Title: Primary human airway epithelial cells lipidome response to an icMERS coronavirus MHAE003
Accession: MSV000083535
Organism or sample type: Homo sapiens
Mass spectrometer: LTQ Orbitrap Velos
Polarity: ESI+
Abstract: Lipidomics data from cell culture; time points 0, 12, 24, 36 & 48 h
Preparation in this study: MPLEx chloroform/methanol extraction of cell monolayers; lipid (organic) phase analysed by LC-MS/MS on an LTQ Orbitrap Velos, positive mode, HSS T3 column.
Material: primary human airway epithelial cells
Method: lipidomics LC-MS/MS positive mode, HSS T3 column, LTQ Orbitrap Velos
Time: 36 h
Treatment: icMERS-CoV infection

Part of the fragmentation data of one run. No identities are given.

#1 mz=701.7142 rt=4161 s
684.747  729
683.934  10000
683.144  1002
665.921  948
656.042  627
645.957  763
643.993  800
641.885  457
631.871  405
617.852  710
613.903  591
589.881  430
575.825  740
561.838  585
547.816  441
533.714  535
519.807  487
505.741  537
491.780  827
477.674  526
449.675  920
435.683  797
351.435  942
253.240  483

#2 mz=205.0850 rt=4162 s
188.235  974
187.059  6890
177.177  1079
164.098  3955
163.189  4482
149.141  10000
148.122  1877
105.137  986

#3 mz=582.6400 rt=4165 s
582.646  10000
564.636  1704
563.632  5983
357.392  299
354.400  452
353.397  3020
352.393  1740
329.360  620
328.357  411
326.369  688
325.366  5435
324.362  3767
311.350  261
301.329  537
300.326  543
298.338  561
297.334  4931
296.331  4253
273.298  258
272.295  300
269.303  2346
268.300  2472

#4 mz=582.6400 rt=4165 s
564.976  519
564.024  10000
353.732  663
325.699  1069

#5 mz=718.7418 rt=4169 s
701.919  10000
700.954  1968
699.994  467
683.914  588
662.906  480
577.787  2139

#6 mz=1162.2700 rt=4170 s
582.644  5098
581.641  10000
580.638  4973

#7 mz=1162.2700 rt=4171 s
582.855  4429
581.902  10000
580.948  4854

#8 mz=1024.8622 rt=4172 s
1007.179  1161
784.865  1738
714.767  1816
686.803  3379
606.857  416
589.748  479
561.720  10000
560.941  429
543.699  787
464.511  7485
279.345  525

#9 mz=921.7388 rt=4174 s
905.032  10000
904.076  3689
903.121  1191
887.228  1270
886.098  570
863.052  1252
862.037  2255
861.093  402
650.786  1247
649.806  670
627.828  471
626.815  1099
625.810  1326
624.709  1915
623.785  1538
622.787  1605
621.773  1023
602.740  3774
601.789  2478
600.733  4478
599.778  3682
598.746  1065
597.807  1218
580.865  1881
576.798  1249
575.807  1741
552.865  1037

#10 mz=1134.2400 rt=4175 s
582.644  5391
581.640  10000
580.637  4939
554.612  4514
553.609  9761
552.606  5381
296.330  479

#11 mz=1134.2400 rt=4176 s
582.858  5488
581.862  10000
580.878  5020
554.804  4795
553.830  9312
552.855  4746

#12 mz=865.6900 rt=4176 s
865.696  10000
198.084  2700
197.080  7886
196.073  663
149.132  352
135.116  337
123.116  343
109.101  450

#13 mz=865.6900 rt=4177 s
848.116  3041
834.996  2086
833.958  5624
822.974  1417
810.033  1752
807.009  1861
783.945  3428
782.958  1325
781.056  1053
769.969  1817
755.938  1071
754.974  1004
741.869  2231
715.881  1915
714.777  1461
687.881  1504
680.970  2221
669.960  2122
668.959  3116
667.902  1996
666.755  1202
655.871  1079
654.945  1035
647.788  1202
604.730  1212
235.299  1026
198.197  3233
197.188  10000

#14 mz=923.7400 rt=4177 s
907.088  7456
906.075  5693
905.267  2118
891.984  646
889.086  1152
866.708  791
866.014  10000
865.044  2019
863.860  2064
839.139  1162
650.885  655
639.710  734
628.106  770
626.854  1051
625.773  1128
624.763  1343
603.811  894
602.785  1680
601.664  2032
600.725  1940
599.872  1401
583.048  766
581.917  2947
580.880  1057
577.958  712
576.851  2744
553.888  817
553.026  1191

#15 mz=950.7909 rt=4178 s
933.014  406
791.964  548
774.894  1094
773.840  426
763.828  865
619.763  931
603.691  1123
581.820  3933
580.840  10000
509.516  1110
493.571  2150
491.472  435

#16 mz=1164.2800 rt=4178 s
584.647  1671
583.646  5762
582.643  10000
581.641  5835
580.637  1686
564.637  511
553.602  870
325.365  731
297.332  795
269.303  409

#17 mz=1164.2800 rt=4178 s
584.791  1698
583.819  6860
582.852  10000
581.864  6445
580.857  1591

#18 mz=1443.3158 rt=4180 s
1436.350  7957
1427.540  3621
1426.274  8280
1384.884  4489
1344.888  3430
1340.383  4965
1301.465  3598
1297.299  4437
1296.222  4423
1282.670  3644
1270.890  10000
1096.468  3915
1076.262  4143
1051.419  4025
982.235  5470
888.683  4815
882.912  3638
871.417  5271
869.603  7444
858.779  4443
858.167  4582
853.643  3497
766.006  7496
746.212  3465
722.949  5845
617.283  4792
585.993  3416
411.958  3344

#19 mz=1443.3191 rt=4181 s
1425.882  10000
1424.828  2079
1411.336  8447
1407.905  6238
1383.656  3127
1287.511  2038
1219.572  2587
1198.758  3525
1098.010  6136
1093.149  2496
1085.142  2633
984.294  2384
931.296  2631
924.288  2782
877.864  2345
867.806  2461
866.739  3720
865.062  4021
863.248  2951
856.936  2060
852.444  4883
845.086  4140
841.091  3625
837.834  2025
825.905  2417
809.128  2853
714.604  3053
591.691  3068

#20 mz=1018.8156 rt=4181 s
1011.101  1414
1008.088  2045
1002.366  2444
1001.301  10000
1000.396  4633
987.241  1269
983.176  1594
982.337  1445
975.304  1289
959.142  2329
943.280  1183
940.114  2122
932.290  1164
931.332  1248
912.253  1142
901.101  1407
899.395  1107
887.299  1466
886.345  2109
882.497  1048
878.100  3810
857.065  1029
836.711  1387
797.135  1452
763.153  1452
735.874  1722
577.776  1059
558.765  1215

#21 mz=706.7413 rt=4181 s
689.984  3303
688.920  1844
671.909  10000
653.897  1388

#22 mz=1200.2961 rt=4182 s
1182.312  1232
1171.059  616
1140.406  407
1112.512  412
666.447  519
641.765  881
639.759  451
638.593  654
620.967  5654
615.509  592
612.976  432
597.655  7388
596.594  10000
580.823  1963

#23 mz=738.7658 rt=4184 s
729.803  725
721.949  3154
720.968  9033
720.235  1432
703.808  3022
696.991  870
695.939  2107
686.127  2014
680.902  786
676.044  793
674.055  3282
672.061  721
669.988  1053
668.056  1653
661.794  749
656.111  698
652.912  682
651.035  1171
631.907  1342
615.981  755
613.871  1176
612.853  678
607.902  10000
606.954  2476
580.967  3007
467.515  1023
439.830  755
413.388  691

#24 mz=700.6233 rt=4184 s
683.837  10000
683.150  1766
682.175  1140
583.857  2908
582.885  8325
581.883  2788
390.405  458
364.419  622

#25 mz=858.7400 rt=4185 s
842.053  10000
841.421  1192
824.029  1481
774.020  433
615.796  508
613.730  490
603.764  5312
601.855  1862
599.761  508
589.753  619
587.760  6982
575.755  1283
573.739  5063
561.736  7896
559.703  4980
549.804  1946
547.787  1022
535.778  529
533.691  483

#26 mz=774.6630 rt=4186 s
757.016  1914
756.022  1405
580.901  1492
574.682  937
573.674  1905
546.628  4545
545.651  10000
524.632  463
523.659  1344
518.590  2582
517.596  6286

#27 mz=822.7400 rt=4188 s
805.993  6235
805.020  639
605.754  1885
604.824  1025
577.737  8394
576.730  5747
575.755  1455
551.704  8545
550.708  8301
549.700  3396
548.710  983
523.664  9121
522.678  10000
521.652  3313

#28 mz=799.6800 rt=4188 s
782.057  511
599.709  2764
572.271  438
571.648  10000
549.692  1437
545.657  3472
543.641  4893
523.666  438
521.658  629
517.599  4631
495.606  609

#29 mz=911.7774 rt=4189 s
894.958  2937
894.126  10000
893.191  2579
884.168  512
880.134  588
878.849  855
877.136  1831
876.198  915
875.099  688
864.826  2044
856.038  601
855.109  965
854.015  2350
852.106  3004
851.196  1127
848.747  3173
832.929  899
827.969  528
826.927  7932
818.763  899
655.769  689
638.892  850
631.784  568
629.721  920
610.834  1021
602.824  516
601.788  507
535.837  537

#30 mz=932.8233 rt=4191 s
916.136  10000
915.214  5415
914.288  4376
898.121  5327
897.267  1084
884.099  1390
877.005  1289
874.943  1849
873.992  1279
872.797  2217
870.494  634
869.182  659
803.016  678
764.119  686
681.237  652
675.870  1630
673.812  796
663.956  728
661.782  721
650.861  1005
641.907  836
639.882  1433
635.807  747
633.801  1162
611.926  1842
609.735  1335
601.791  1645
599.773  924
